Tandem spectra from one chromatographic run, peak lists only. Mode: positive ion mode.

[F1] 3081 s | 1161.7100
685.3060 ... 48
808.5756 ... 30
821.4451 ... 35
850.2533 ... 30
956.3833 ... 30
1024.2032 ... 43
1068.2737 ... 32
1069.4980 ... 49
1072.9117 ... 37
1092.3220 ... 37
1093.3962 ... 87
1126.3738 ... 68
1128.1188 ... 31
1131.2666 ... 41
1132.4751 ... 37
1137.9928 ... 92
1138.5930 ... 35
1139.2073 ... 54
1142.2622 ... 31
1143.3135 ... 100
1144.2766 ... 55
1151.6116 ... 48

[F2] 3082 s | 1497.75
1120.0658 ... 10
1140.1260 ... 14
1254.0837 ... 16
1257.5526 ... 14
1272.8030 ... 17
1296.3445 ... 14
1318.8099 ... 12
1337.8733 ... 17
1361.3466 ... 10
1365.0017 ... 23
1381.7803 ... 15
1414.8458 ... 38
1426.4418 ... 40
1427.6945 ... 20
1449.4929 ... 18
1458.8636 ... 100
1460.7893 ... 25
1462.8722 ... 52
1473.6061 ... 36
1477.8639 ... 27
1479.1376 ... 15
1480.2671 ... 17

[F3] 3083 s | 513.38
313.2225 ... 80
314.3452 ... 15
433.2222 ... 100
434.2840 ... 22
495.1679 ... 25
496.3120 ... 7

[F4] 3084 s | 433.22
136.8965 ... 3
138.8964 ... 98
177.0067 ... 100
178.0550 ... 7
194.9891 ... 30
295.2834 ... 10

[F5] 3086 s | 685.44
267.0081 ... 6
281.1102 ... 5
324.9855 ... 4
340.9587 ... 48
341.9350 ... 10
343.0785 ... 6
355.1301 ... 21
356.0294 ... 5
357.0082 ... 4
428.9814 ... 100
429.9561 ... 37
431.0956 ... 20
548.7554 ... 4
615.5944 ... 3
616.7770 ... 5
617.6716 ... 3
638.7885 ... 3
661.9170 ... 3
666.7038 ... 5
667.6834 ... 4

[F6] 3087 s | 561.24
194.9449 ... 26
199.1273 ... 5
200.9704 ... 6
203.1669 ... 11
213.0469 ... 11
245.1454 ... 4
269.2536 ... 29
287.2765 ... 8
343.2483 ... 5
361.3089 ... 100
362.2918 ... 12
378.8441 ... 3
424.8190 ... 3
481.2371 ... 88
482.2785 ... 15
492.6778 ... 6
493.6869 ... 4
498.3445 ... 5
499.2435 ... 25
542.5985 ... 5
543.2295 ... 42
544.2976 ... 6

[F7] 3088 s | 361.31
119.0967 ... 20
129.0477 ... 13
131.0770 ... 18
134.9982 ... 11
145.0150 ... 18
157.0465 ... 13
158.9978 ... 14
161.0986 ... 9
171.1154 ... 36
185.1005 ... 16
187.2022 ... 12
189.1130 ... 15
199.1122 ... 12
201.2266 ... 24
203.2132 ... 49
213.2617 ... 13
215.2526 ... 20
229.1454 ... 9
269.2059 ... 100
270.2201 ... 10
287.3140 ... 53
343.2661 ... 14

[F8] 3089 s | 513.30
313.2001 ... 76
314.2409 ... 10
433.2599 ... 100
434.2437 ... 12
495.1291 ... 24
496.2438 ... 4

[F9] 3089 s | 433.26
138.9823 ... 95
148.9065 ... 3
177.0068 ... 100
195.0296 ... 30
295.3215 ... 13

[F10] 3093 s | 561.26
171.1371 ... 3
195.0541 ... 29
200.9638 ... 6
203.1448 ... 7
213.0359 ... 10
269.1619 ... 31
270.2402 ... 4
287.2688 ... 7
361.2264 ... 94
362.3397 ... 12
424.8238 ... 5
481.2039 ... 100
482.2099 ... 11
492.6547 ... 4
499.3742 ... 15
514.8943 ... 3
543.2115 ... 55
544.2664 ... 11

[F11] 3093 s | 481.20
138.9939 ... 18
171.0333 ... 4
185.0624 ... 4
195.0545 ... 100
199.0533 ... 3
203.1818 ... 5
213.0478 ... 10
269.2184 ... 23

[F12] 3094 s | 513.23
313.2459 ... 76
314.3458 ... 7
433.2838 ... 100
434.3399 ... 7
495.2010 ... 24

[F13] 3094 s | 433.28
138.9027 ... 81
177.0108 ... 100
195.0353 ... 24
295.2585 ... 11

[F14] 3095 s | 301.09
170.9805 ... 98
172.0238 ... 10
189.0326 ... 100
190.0749 ... 5

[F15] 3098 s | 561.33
171.0666 ... 3
185.1045 ... 4
194.9905 ... 27
201.1684 ... 5
203.1219 ... 9
213.0570 ... 10
243.2618 ... 3
269.1645 ... 40
270.3055 ... 4
287.2155 ... 10
343.2908 ... 3
361.2634 ... 97
362.3740 ... 16
424.8394 ... 5
481.2001 ... 100
482.2896 ... 15
497.3521 ... 4
498.2841 ... 8
499.3090 ... 17
514.9141 ... 4
543.1868 ... 66
544.2780 ... 15

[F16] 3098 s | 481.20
138.9672 ... 19
145.1641 ... 3
157.0882 ... 4
177.1286 ... 5
195.0463 ... 100
213.0441 ... 9
269.2054 ... 36

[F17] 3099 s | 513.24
313.2235 ... 77
314.3473 ... 4
433.2596 ... 100
434.3369 ... 6
495.1422 ... 23

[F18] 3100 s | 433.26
136.9574 ... 3
138.9144 ... 97
177.0152 ... 100
194.9314 ... 33
295.1652 ... 9

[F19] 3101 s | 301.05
170.9018 ... 85
171.9448 ... 11
189.0241 ... 100
189.8706 ... 8

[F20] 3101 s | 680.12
413.1268 ... 4
542.7829 ... 3
544.7869 ... 5
610.6577 ... 7
612.7014 ... 7
617.1334 ... 3
632.5555 ... 4
661.4001 ... 13
662.6382 ... 15
663.3189 ... 100
669.6723 ... 4

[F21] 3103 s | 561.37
171.0410 ... 3
195.0347 ... 29
199.1469 ... 4
201.0570 ... 7
203.1186 ... 7
213.0663 ... 9
269.2202 ... 36
270.1628 ... 4
287.1692 ... 8
361.2172 ... 94
362.2489 ... 17
424.7401 ... 4
481.2386 ... 100
482.3201 ... 20
498.2593 ... 8
499.2026 ... 12
542.5919 ... 7
543.2211 ... 54
544.1824 ... 14

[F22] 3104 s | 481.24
139.0361 ... 18
156.9427 ... 3
194.9775 ... 100
199.1285 ... 4
213.0607 ... 10
248.9660 ... 7
269.1513 ... 31

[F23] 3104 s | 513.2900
313.2349 ... 78
314.3138 ... 7
433.2325 ... 100
434.2740 ... 7
495.1671 ... 25

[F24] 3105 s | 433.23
136.9779 ... 4
138.9980 ... 90
177.0031 ... 100
178.0040 ... 3
195.0046 ... 24
295.2164 ... 15

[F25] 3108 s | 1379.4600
685.4920 ... 15
1004.3877 ... 12
1077.9454 ... 22
1157.4297 ... 21
1163.7888 ... 15
1175.1782 ... 13
1242.3535 ... 20
1244.5948 ... 17
1256.6578 ... 11
1278.4324 ... 16
1295.5035 ... 12
1301.6431 ... 28
1316.1038 ... 14
1322.5894 ... 31
1331.6746 ... 14
1333.2089 ... 20
1338.1650 ... 83
1346.8610 ... 100
1348.2427 ... 23
1348.9846 ... 20
1360.1456 ... 30
1361.0918 ... 19

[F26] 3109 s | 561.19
185.1337 ... 4
194.9947 ... 24
199.1168 ... 3
201.0547 ... 5
203.0526 ... 7
213.0847 ... 11
269.2053 ... 29
287.2307 ... 8
361.2196 ... 86
362.2178 ... 7
424.7222 ... 3
481.2106 ... 100
482.2964 ... 5
492.7746 ... 3
498.2870 ... 11
499.2725 ... 11
542.0323 ... 3
543.1931 ... 52
544.2443 ... 5

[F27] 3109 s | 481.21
138.9807 ... 17
157.1546 ... 4
171.0733 ... 5
195.0383 ... 100
199.2414 ... 3
213.0810 ... 10
269.2475 ... 25
287.3091 ... 3

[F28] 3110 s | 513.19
313.2304 ... 74
433.2560 ... 100
495.1759 ... 21

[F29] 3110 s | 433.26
136.9655 ... 5
138.9203 ... 100
176.9614 ... 98
195.0097 ... 28
295.3053 ... 16

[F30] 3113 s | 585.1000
195.0323 ... 10
213.0151 ... 4
293.2123 ... 6
311.3260 ... 3
385.2289 ... 54
386.2789 ... 7
505.2264 ... 100
506.3186 ... 10
516.6580 ... 5
521.1893 ... 9
522.2665 ... 37
523.2849 ... 9
567.1735 ... 39
568.2205 ... 5

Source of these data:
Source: Ostreococcus marinus
Acquired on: LTQ XL
Preparation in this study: Total lipid extracts of phytoplankton cultures analysed by LC-MS on an LTQ XL in positive ion mode.
Sample: extract: total lipid extract; method: LTQ XL, positive mode
Title: Eukaryotic marine phytoplankton cultures total lipid extracts positive mode
Accession: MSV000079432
